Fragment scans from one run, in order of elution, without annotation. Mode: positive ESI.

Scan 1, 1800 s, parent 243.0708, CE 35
++++, 50-100%	225.2005
+++, 15-50%	196.9772; 198.9536; 202.0357; 207.2313; 212.9820; 214.8512
++, 4-15%	79.1145; 105.0179; 129.1440; 146.9000; 153.1987; 158.9465; 169.2033; 174.1178; 192.9459; 200.1027; 201.1828; 204.9725; 212.0205; 216.0545; 236.1489
+, 0-4%	88.0054; 96.0910; 205.9014

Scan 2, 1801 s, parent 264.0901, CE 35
++++, 50-100%	248.9566
++, 4-15%	246.2071
+, 0-4%	236.0086; 251.1513; 259.7559

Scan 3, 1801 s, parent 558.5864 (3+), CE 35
++++, 50-100%	462.3099; 471.6969
+++, 15-50%	503.3615; 546.8696
++, 4-15%	456.4365; 463.0011; 465.8818; 509.1491; 509.7733; 537.6998; 706.9922
+, 0-4%	465.2568; 543.6951; 583.1945

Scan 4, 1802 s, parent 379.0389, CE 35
++++, 50-100%	310.9481
+++, 15-50%	309.9876

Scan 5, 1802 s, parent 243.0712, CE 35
++++, 50-100%	197.0817; 198.9796; 202.0602; 224.8190; 235.1580
+++, 15-50%	183.1507; 193.2333; 205.1537; 206.9480; 222.1277; 226.1635; 234.0971; 235.9943
++, 4-15%	88.1039; 102.1355; 116.1294; 125.0199; 144.0979; 145.0738; 153.0978; 171.0641; 185.9461; 212.1958; 212.9449; 215.9481; 217.9982; 241.1673

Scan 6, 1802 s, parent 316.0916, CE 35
++++, 50-100%	260.9848; 273.2702; 274.9720; 298.2343
+++, 15-50%	250.1763; 270.1896; 272.2409; 274.1247; 287.9079; 292.8873; 300.1815; 302.2085
++, 4-15%	147.9849; 188.0676; 202.0275; 207.1511; 211.0506; 215.0266; 226.0167; 230.1895; 234.0815; 235.1038; 236.2056; 237.1496; 237.9780; 239.1633; 242.0474; 246.2093; 255.1278; 256.2989; 259.0553; 264.9464; 271.0881; 284.7748; 294.0003; 297.2051

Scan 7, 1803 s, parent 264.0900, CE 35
++++, 50-100%	248.9862
++, 4-15%	217.9970; 223.0910; 235.9071; 246.2712; 247.1074; 254.9868

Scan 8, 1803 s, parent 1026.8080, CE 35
++++, 50-100%	667.0802; 770.3877
+++, 15-50%	418.1866; 673.9402; 725.5616; 880.6255; 976.6633; 1024.7263

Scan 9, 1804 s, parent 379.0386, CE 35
++++, 50-100%	311.0046
+++, 15-50%	310.0114

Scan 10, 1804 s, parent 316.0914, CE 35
++++, 50-100%	260.8394; 269.8965; 273.2504; 275.1662; 297.2573; 298.2743; 300.2831; 308.1263
+++, 15-50%	114.1144; 173.1683; 227.1983; 232.2004; 242.1371; 245.1941; 249.9766; 258.3028; 274.2557; 279.1299; 280.0188; 287.1627; 288.1646; 295.3314; 296.3048; 304.1569
++, 4-15%	135.0730; 147.0019; 177.1573; 177.9034; 211.1748; 220.2278; 239.9882; 252.1357; 277.7165; 286.2450; 289.1609; 293.3113

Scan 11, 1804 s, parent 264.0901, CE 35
++++, 50-100%	248.9988
++, 4-15%	218.0486; 236.0369; 246.1709
+, 0-4%	180.1260; 223.0959; 260.0827

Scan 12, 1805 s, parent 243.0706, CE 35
++++, 50-100%	201.8507; 225.1922; 235.0134
+++, 15-50%	197.1844; 199.0154; 205.1357; 213.0852; 226.1547; 227.2851; 229.1888; 232.0374; 233.7432
++, 4-15%	143.1783; 150.1552; 155.0500; 165.1377; 169.0084; 174.2079; 183.1079; 187.0925; 206.2457; 215.9234; 220.9706; 224.1161; 230.9874
+, 0-4%	228.1316

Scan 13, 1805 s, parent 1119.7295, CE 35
++++, 50-100%	860.8301; 888.7885; 1004.0828
+++, 15-50%	421.0634; 881.2904; 972.8368
++, 4-15%	787.4649; 797.5504; 862.5275

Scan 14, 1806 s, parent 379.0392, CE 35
++++, 50-100%	310.9787
+++, 15-50%	309.9609

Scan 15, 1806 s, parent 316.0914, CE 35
++++, 50-100%	261.1450; 270.1966; 273.1159; 275.1223; 288.1582; 294.8078; 298.3630
+++, 15-50%	196.2150; 203.2418; 216.1471; 237.7299; 255.1608; 264.1552; 269.3259; 280.0609; 290.9391; 300.1393; 300.8901; 307.2155
++, 4-15%	89.1214; 159.9251; 163.1329; 177.9428; 180.9714; 184.9694; 188.2437; 200.2244; 213.2314; 239.8654; 242.2094; 257.1960; 259.0841; 259.8336; 272.1646; 296.2293; 313.0487

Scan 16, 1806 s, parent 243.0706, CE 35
++++, 50-100%	197.2538; 201.9458; 214.9829; 225.1026
+++, 15-50%	157.2006; 187.1864; 199.1068; 205.0435; 213.1363; 227.0797; 230.8351; 233.7604
++, 4-15%	88.1228; 124.9809; 143.9935; 152.9580; 166.9383; 168.7948; 175.1475; 183.1471; 191.8121; 207.1771; 211.2094; 214.0140; 215.7539; 228.9363
+, 0-4%	112.9542; 203.1099

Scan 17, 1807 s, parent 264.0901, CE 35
++++, 50-100%	249.0088
++, 4-15%	235.9150; 246.2624
+, 0-4%	179.9962; 217.9137

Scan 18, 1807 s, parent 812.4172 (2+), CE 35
++++, 50-100%	737.1976
+++, 15-50%	680.3328; 681.1393; 737.9791; 789.0726
++, 4-15%	666.1402; 667.0316; 722.7597; 723.5992; 794.3365; 802.7321; 1067.4966; 1165.6355; 1166.6167; 1167.6224; 1222.6943; 1223.6506
+, 0-4%	682.1372; 728.2957; 729.0123; 790.0972; 795.0654; 1065.6260; 1066.5856; 1164.5503

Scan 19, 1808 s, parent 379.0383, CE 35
++++, 50-100%	310.9544
+++, 15-50%	309.9808

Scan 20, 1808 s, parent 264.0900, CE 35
++++, 50-100%	249.1065
++, 4-15%	218.0932; 235.9198; 246.1487
+, 0-4%	247.0688; 255.0056

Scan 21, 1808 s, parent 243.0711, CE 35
++++, 50-100%	225.0735; 235.0408
+++, 15-50%	197.2007; 199.0040; 202.1311
++, 4-15%	77.0945; 109.0800; 136.0737; 173.0075; 175.0066; 183.1777; 187.0773; 200.2035; 201.1768; 205.0502; 209.1606; 210.9935; 217.0656; 219.8313; 223.2506; 227.8193
+, 0-4%	102.1194; 115.8879; 169.1592; 215.9710

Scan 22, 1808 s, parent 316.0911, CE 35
++++, 50-100%	273.2516; 274.7009; 298.3006
+++, 15-50%	212.9478; 241.0569; 261.0737; 271.8468; 279.1232; 280.2018; 288.1670; 295.8338; 299.8328; 301.2134; 302.0881
++, 4-15%	119.0218; 161.8924; 172.1083; 187.1794; 189.1360; 195.2473; 201.0351; 219.1344; 220.1851; 231.9481; 242.0479; 249.9857; 254.2007; 260.2521; 262.0078; 270.0129; 270.9927; 281.2977; 283.0917; 284.3438; 293.0371; 309.3036

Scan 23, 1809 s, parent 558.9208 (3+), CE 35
++++, 50-100%	462.4949; 471.9043
+++, 15-50%	503.5021
++, 4-15%	456.2615; 456.9791; 461.7856; 465.7962; 471.1443; 509.2261; 537.3129; 546.4485; 547.0566; 707.0325
+, 0-4%	547.8307

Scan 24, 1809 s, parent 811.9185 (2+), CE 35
++++, 50-100%	680.2509; 736.7813; 737.5518
+++, 15-50%	681.0192; 723.0433; 788.5025; 1165.5786
++, 4-15%	666.2620; 666.9573; 728.0396; 789.6023; 793.8007; 794.5432; 802.2083; 995.5505; 1065.4652; 1066.4546; 1164.7357; 1166.5483; 1221.7028; 1222.6769
+, 0-4%	308.2916

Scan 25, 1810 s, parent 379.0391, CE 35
++++, 50-100%	310.9727
+++, 15-50%	309.9753

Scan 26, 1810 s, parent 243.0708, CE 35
++++, 50-100%	222.1994; 225.1976; 235.2326
+++, 15-50%	186.1184; 199.9828; 202.0878; 207.0803; 211.0954; 215.2671; 219.7872
++, 4-15%	101.9334; 107.1429; 121.1223; 144.1834; 169.0420; 172.1561; 180.2332; 183.0069; 184.8593; 189.1699; 192.1084; 198.8535; 209.0830; 212.9810; 216.0503; 227.1287; 227.7871; 233.7561
+, 0-4%	96.9656

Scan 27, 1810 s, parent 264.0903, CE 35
++++, 50-100%	249.0131
++, 4-15%	218.0782; 236.0302; 246.2631
+, 0-4%	250.9457

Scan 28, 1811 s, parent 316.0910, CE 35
++++, 50-100%	261.1066; 272.8039; 274.9200; 288.0085; 298.2094
+++, 15-50%	122.9230; 172.1114; 270.3347; 285.1833; 297.1194; 300.1442
++, 4-15%	121.0407; 162.1374; 177.1320; 203.7573; 244.0901; 246.2680; 247.0357; 250.2214; 253.1301; 256.2321; 258.9521; 261.9814; 283.1874; 286.9950; 290.8489; 301.1881; 304.1376; 307.7415
+, 0-4%	152.0833; 199.2537; 220.1227; 252.2023

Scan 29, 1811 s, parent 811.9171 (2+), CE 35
++++, 50-100%	736.7522; 737.6649
+++, 15-50%	680.2641; 680.9837; 788.5515; 1165.5840
++, 4-15%	666.1719; 666.9217; 722.8954; 723.6706; 728.1569; 793.6763; 802.4530; 1065.5261; 1066.4780; 1164.8040; 1166.4822; 1221.6387; 1222.5671
+, 0-4%	308.2531; 995.4268; 1223.5956

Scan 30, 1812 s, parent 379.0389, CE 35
++++, 50-100%	311.0601
+++, 15-50%	309.9897

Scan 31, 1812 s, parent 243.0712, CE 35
++++, 50-100%	234.8734
+++, 15-50%	173.1562; 202.1611; 225.1376
++, 4-15%	81.0590; 87.9661; 139.0634; 153.1091; 156.1078; 161.1452; 169.1099; 172.1775; 186.2395; 197.2296; 198.1142; 198.7744; 205.0477; 207.0593; 214.9327; 226.9499; 229.1791; 235.7543
+, 0-4%	93.0684; 212.1941

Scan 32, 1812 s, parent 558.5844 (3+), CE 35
++++, 50-100%	462.3802; 471.6981
+++, 15-50%	547.1976
++, 4-15%	456.5458; 465.6942; 503.2311; 503.8560; 509.4947; 537.5403; 543.3461; 546.4287; 583.2744; 707.0662
+, 0-4%	434.0197; 463.0450; 698.1589

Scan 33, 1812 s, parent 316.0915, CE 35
++++, 50-100%	261.0243; 274.9800; 287.7911; 298.2226
+++, 15-50%	204.0248; 269.9050; 273.0692; 274.1200; 292.9449
++, 4-15%	186.2104; 187.9467; 200.0200; 227.2480; 236.7357; 255.2516; 260.0113; 267.2665; 271.0703; 271.9544; 278.8969; 283.7719; 295.3384; 300.2703; 307.0740; 307.9205; 308.8329; 312.1253
+, 0-4%	189.2104; 220.0300; 233.1938; 246.1281; 296.1893

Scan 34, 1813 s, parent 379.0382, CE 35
++++, 50-100%	310.9821
+++, 15-50%	309.9912

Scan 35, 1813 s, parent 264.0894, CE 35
++++, 50-100%	248.9835
++, 4-15%	218.0376; 235.7368; 246.0866
+, 0-4%	180.0642

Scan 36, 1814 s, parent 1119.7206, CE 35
++++, 50-100%	989.5389
+++, 15-50%	634.4553; 705.0900

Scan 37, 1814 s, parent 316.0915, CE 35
++++, 50-100%	261.0214; 270.0349; 274.2595; 275.0405; 298.3494
+++, 15-50%	114.1066; 226.8881; 244.0582; 245.8012; 272.9222; 279.9407; 281.2295; 283.2573; 288.1896; 289.2159; 292.7523; 299.3490; 301.0598; 306.6792
++, 4-15%	174.1346; 187.2230; 187.9741; 215.9019; 221.7431; 222.8672; 229.1504; 232.2049; 239.9565; 251.1001; 256.2604; 259.0446; 264.9938; 295.7282; 304.7087; 308.2941; 309.0485

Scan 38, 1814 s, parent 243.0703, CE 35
++++, 50-100%	225.0705; 235.2136
+++, 15-50%	197.2210; 201.1367; 201.9116; 212.1438; 234.2257
++, 4-15%	77.0677; 83.0626; 143.1148; 156.2033; 170.9003; 172.1487; 199.1314; 204.8354; 215.2310; 215.9614; 223.7412; 236.0307
+, 0-4%	119.1281; 137.1482; 146.8721; 169.1168; 222.8151

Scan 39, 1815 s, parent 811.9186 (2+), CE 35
++++, 50-100%	737.1868
+++, 15-50%	680.2610; 736.5651; 788.3778; 1165.5344
++, 4-15%	666.3051; 667.0958; 680.9457; 681.5910; 722.8085; 723.4593; 728.0748; 789.1223; 793.7275; 802.2186; 1065.5146; 1066.5186; 1164.5713; 1166.6031; 1222.5920

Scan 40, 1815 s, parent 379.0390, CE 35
++++, 50-100%	310.9620
+++, 15-50%	309.9756

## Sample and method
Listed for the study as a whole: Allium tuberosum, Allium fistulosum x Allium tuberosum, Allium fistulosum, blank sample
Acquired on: LTQ-FT (Thermo Fisher Scientific)
Sample: organism: Allium fistulosum; tissue: leaf; cultivar: Nissatonegi
Study: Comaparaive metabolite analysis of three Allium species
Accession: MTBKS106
